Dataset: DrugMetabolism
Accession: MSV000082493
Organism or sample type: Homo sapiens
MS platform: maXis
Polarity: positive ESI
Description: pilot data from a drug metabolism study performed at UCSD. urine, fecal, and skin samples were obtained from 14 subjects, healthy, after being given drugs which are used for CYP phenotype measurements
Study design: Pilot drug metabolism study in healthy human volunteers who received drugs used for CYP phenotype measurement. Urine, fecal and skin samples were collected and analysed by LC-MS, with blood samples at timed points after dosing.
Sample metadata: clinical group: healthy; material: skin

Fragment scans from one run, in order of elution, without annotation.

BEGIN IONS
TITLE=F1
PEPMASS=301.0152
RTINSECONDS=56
105.028 10
149.054 15
186.088 35
189.034 9
204.024 14
221.059 100
222.059 22
223.054 29
256.091 10
301.013 36
END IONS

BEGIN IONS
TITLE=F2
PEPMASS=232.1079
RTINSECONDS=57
94.060 27
122.090 26
126.969 28
160.944 25
161.003 25
174.993 29
187.031 33
188.072 25
188.115 100
232.111 69
END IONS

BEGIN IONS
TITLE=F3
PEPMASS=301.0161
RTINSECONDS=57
116.067 4
185.085 8
186.090 21
204.037 10
210.974 4
221.058 100
222.061 11
223.056 21
239.084 5
301.015 15
END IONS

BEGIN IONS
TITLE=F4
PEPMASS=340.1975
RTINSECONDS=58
105.026 7
163.073 11
175.119 3
216.051 4
224.101 3
249.164 4
285.065 3
292.192 5
338.108 100
340.200 7
END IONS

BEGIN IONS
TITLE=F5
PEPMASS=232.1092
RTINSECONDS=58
93.066 16
145.015 14
160.983 16
183.000 14
188.115 16
190.987 13
207.030 12
209.057 24
215.079 14
232.106 100
END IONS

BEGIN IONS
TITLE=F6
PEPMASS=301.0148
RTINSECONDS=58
185.080 6
186.087 14
187.030 3
221.057 100
222.063 8
223.055 14
299.102 3
299.182 3
301.013 6
END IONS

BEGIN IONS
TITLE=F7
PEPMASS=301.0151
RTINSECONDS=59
157.081 5
185.080 7
186.090 20
204.030 7
221.058 100
222.059 17
223.052 10
301.017 26
END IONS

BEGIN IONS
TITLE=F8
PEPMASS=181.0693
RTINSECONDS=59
107.918 10
115.011 14
137.099 6
139.069 9
141.954 10
145.102 7
159.965 16
163.076 9
176.109 8
181.070 100
END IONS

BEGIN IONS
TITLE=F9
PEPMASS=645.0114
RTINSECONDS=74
149.059 100
161.092 54
263.071 48
264.878 58
336.176 50
337.131 65
458.942 54
515.111 56
630.924 52
645.015 90
END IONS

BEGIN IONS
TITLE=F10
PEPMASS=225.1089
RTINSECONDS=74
84.067 7
111.072 10
128.941 7
136.931 10
149.012 9
154.983 8
160.935 9
165.090 8
206.075 18
225.109 100
END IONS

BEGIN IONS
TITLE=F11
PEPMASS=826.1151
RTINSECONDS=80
188.070 14
205.096 33
206.101 7
349.056 3
370.665 3
539.979 5
558.023 5
622.028 100
623.029 10
624.041 4
END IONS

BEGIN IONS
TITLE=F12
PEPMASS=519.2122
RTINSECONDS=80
144.082 9
188.071 62
188.095 10
189.073 13
191.080 10
205.096 100
206.098 13
245.107 22
337.111 17
396.985 10
END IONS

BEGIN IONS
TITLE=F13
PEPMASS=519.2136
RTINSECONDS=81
117.055 7
188.070 66
189.076 13
205.095 100
206.101 7
245.106 17
337.105 27
338.120 9
447.042 11
472.409 9
END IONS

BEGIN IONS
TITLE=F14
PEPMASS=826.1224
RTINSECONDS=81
188.064 13
205.095 18
393.964 4
540.648 3
606.784 3
622.029 100
623.033 22
624.025 4
632.588 3
END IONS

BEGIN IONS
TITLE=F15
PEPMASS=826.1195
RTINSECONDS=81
188.069 24
205.096 24
206.096 3
622.028 100
623.030 22
END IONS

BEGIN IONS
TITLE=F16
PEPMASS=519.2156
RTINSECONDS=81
146.029 7
188.069 98
189.074 16
205.097 100
206.096 21
245.111 21
337.106 30
372.949 6
378.946 8
512.099 8
END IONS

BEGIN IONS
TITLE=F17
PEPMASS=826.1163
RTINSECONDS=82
188.070 8
205.096 37
206.096 4
622.028 100
623.031 15
END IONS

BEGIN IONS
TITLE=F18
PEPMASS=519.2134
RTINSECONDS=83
146.057 23
164.916 9
188.069 100
189.072 19
205.097 93
206.099 19
245.113 30
337.106 21
391.018 10
471.693 10
END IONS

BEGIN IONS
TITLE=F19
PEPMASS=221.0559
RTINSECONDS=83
86.090 8
128.018 9
154.087 9
155.101 10
166.988 9
185.116 8
186.036 9
186.088 38
200.070 8
221.057 100
END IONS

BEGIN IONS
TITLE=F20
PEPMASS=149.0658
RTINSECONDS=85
102.967 13
104.969 15
105.029 100
116.969 11
END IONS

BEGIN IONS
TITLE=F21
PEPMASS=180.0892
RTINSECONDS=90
97.097 11
125.097 8
143.089 8
153.062 8
162.078 13
163.911 9
170.085 8
171.084 100
172.091 11
180.089 93
END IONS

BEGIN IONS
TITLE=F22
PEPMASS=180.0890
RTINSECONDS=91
125.090 11
144.061 9
144.107 5
147.013 5
159.085 5
162.081 9
171.084 79
172.086 10
173.049 9
180.090 100
END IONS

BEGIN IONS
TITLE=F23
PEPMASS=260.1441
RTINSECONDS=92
107.080 13
125.090 28
132.094 18
143.105 55
146.962 13
171.084 66
180.088 100
181.089 28
211.019 14
243.033 18
END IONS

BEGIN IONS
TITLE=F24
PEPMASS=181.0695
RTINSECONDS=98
89.935 3
106.942 3
112.953 2
131.971 3
141.957 4
142.052 4
153.065 3
159.968 12
171.085 4
181.070 100
END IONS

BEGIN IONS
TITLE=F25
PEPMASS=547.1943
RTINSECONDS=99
233.074 23
234.080 10
330.862 4
337.104 100
338.111 21
342.948 4
354.952 5
414.963 4
468.777 4
475.051 4
END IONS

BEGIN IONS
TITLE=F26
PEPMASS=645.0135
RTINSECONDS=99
149.058 64
330.046 25
337.078 29
337.106 33
342.413 24
374.454 27
430.869 27
449.975 22
622.036 30
645.013 100
END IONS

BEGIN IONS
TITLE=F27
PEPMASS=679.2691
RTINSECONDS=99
274.218 4
337.106 58
338.107 22
365.136 100
366.144 31
508.039 5
553.915 5
561.976 4
574.869 5
641.066 5
END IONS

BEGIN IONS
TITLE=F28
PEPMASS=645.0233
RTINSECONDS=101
183.103 64
233.068 56
331.115 62
337.102 87
473.515 100
538.478 60
554.837 58
565.056 69
570.968 58
580.013 58
END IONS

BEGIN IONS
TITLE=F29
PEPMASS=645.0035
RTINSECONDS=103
149.053 77
249.035 50
311.074 50
317.113 52
337.103 73
395.022 63
419.943 90
487.098 62
497.019 100
596.838 63
END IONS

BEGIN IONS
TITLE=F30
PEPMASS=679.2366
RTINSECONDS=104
255.056 5
283.053 5
337.106 45
338.106 10
365.135 100
365.176 8
366.137 25
367.135 9
404.997 4
509.436 5
END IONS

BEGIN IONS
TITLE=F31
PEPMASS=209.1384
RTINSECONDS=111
105.029 21
112.015 11
129.094 18
149.057 100
152.104 10
158.115 26
165.080 10
175.159 11
198.972 10
209.137 28
END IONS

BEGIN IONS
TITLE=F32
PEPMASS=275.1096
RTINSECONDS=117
137.063 3
141.064 3
180.050 7
184.066 4
189.048 7
200.085 5
226.894 3
242.126 4
256.082 4
275.109 100
END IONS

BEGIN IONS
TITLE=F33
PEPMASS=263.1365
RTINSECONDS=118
205.084 11
222.750 6
244.157 8
261.129 100
263.137 42
END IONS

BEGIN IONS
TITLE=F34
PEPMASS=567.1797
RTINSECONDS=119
151.037 19
225.109 9
253.106 10
303.087 100
304.089 16
337.107 24
365.129 22
435.130 25
436.127 13
565.330 8
END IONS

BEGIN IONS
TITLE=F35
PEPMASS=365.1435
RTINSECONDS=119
201.050 89
221.111 75
243.103 72
252.099 97
282.078 100
285.068 72
310.839 86
320.132 81
335.075 81
345.887 89
END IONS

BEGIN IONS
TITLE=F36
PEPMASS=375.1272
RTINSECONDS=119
149.012 4
149.058 32
219.157 4
261.108 4
313.126 5
317.731 4
341.094 4
355.204 6
359.114 4
375.126 100
END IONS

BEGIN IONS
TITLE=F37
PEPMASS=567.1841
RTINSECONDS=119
225.111 5
303.085 100
304.087 12
337.106 12
338.113 4
365.136 10
433.149 4
435.128 26
436.129 10
565.203 5
END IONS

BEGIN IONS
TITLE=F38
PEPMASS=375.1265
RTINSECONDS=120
98.965 5
146.061 5
149.059 23
205.085 5
226.053 5
235.106 4
313.124 8
317.119 8
369.812 7
375.126 100
END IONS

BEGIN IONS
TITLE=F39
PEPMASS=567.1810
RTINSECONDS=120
278.816 9
303.087 100
303.133 9
304.081 18
337.100 20
365.128 10
405.962 12
435.131 30
506.857 10
565.184 26
END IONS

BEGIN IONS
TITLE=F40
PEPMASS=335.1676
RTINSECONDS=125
149.059 1
335.168 100
END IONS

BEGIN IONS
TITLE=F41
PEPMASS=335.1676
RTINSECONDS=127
335.168 100
END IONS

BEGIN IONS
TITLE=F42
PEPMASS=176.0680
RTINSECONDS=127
113.030 3
132.041 4
141.053 5
149.010 2
154.054 23
156.963 2
165.988 2
170.052 2
176.068 100
END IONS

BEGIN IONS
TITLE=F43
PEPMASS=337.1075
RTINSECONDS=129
335.167 55
337.105 100
END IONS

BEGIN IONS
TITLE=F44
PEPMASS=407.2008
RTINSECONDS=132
347.167 100
348.174 11
407.205 6
END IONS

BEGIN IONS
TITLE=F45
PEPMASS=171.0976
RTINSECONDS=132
93.063 8
111.075 13
138.046 11
142.061 8
147.042 7
151.068 22
153.091 14
160.077 8
165.047 9
171.095 100
END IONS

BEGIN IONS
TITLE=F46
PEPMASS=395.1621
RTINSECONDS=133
125.059 7
141.052 6
266.081 7
273.096 6
278.078 9
310.051 7
337.171 10
350.125 7
393.172 8
395.163 100
END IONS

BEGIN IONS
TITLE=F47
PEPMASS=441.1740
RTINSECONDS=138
139.038 2
185.129 2
202.045 3
205.075 2
233.077 4
352.105 2
395.167 2
425.205 2
439.194 14
441.175 100
END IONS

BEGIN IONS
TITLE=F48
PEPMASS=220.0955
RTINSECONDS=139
136.110 1
145.015 1
154.057 1
161.062 1
163.023 1
176.070 3
193.033 1
198.025 1
198.082 5
220.095 100
END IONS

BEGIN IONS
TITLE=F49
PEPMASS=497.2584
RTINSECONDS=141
241.142 4
337.102 4
435.220 100
436.220 12
437.234 4
495.251 8
497.256 67
END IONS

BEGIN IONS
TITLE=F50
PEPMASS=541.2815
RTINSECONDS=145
181.047 7
271.031 9
281.137 4
283.153 4
479.247 81
480.252 15
481.242 3
539.157 4
539.278 17
541.285 100
END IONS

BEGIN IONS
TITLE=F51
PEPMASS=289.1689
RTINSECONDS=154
87.048 57
99.040 51
121.061 56
125.090 59
133.084 54
165.110 56
193.119 81
196.136 52
211.133 100
217.122 87
END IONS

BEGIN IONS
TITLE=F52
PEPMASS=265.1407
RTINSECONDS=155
160.992 8
165.124 8
180.137 13
187.057 11
187.114 9
207.097 19
231.107 15
243.103 9
249.113 26
265.138 100
END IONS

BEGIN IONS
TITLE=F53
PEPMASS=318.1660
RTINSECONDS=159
149.057 44
150.060 26
151.032 24
177.052 14
215.080 9
270.204 9
272.336 9
280.137 10
301.165 9
318.162 100
END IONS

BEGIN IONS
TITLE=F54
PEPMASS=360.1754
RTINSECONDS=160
99.041 3
105.029 3
137.058 7
149.040 2
155.108 3
163.073 17
257.120 3
275.088 3
358.162 2
360.176 100
END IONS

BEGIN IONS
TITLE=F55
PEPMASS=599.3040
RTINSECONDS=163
181.047 5
267.159 4
285.132 19
335.147 3
335.184 4
337.105 29
338.112 5
339.180 3
568.410 3
599.307 100
END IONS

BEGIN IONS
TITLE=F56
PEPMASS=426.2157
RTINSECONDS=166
177.109 2
223.128 2
243.127 3
267.069 3
347.165 3
380.166 3
423.204 4
423.710 12
424.204 3
426.216 100
END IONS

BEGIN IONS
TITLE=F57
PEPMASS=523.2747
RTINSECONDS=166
89.054 20
133.080 25
239.149 7
267.155 6
287.145 5
512.279 10
520.261 21
520.768 7
521.263 9
523.272 100
END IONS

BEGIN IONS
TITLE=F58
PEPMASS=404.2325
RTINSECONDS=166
89.056 100
133.082 82
144.074 58
188.101 49
197.108 65
219.121 40
241.133 56
357.148 42
370.025 44
402.194 43
END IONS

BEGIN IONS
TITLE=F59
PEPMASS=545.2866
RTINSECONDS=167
89.054 11
133.081 20
177.109 5
337.107 13
338.113 5
534.313 4
542.278 23
542.780 12
543.278 6
545.286 100
END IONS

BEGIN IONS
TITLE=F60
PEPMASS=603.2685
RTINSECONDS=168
227.059 5
245.069 10
263.079 13
415.164 100
416.168 22
417.168 4
433.174 4
END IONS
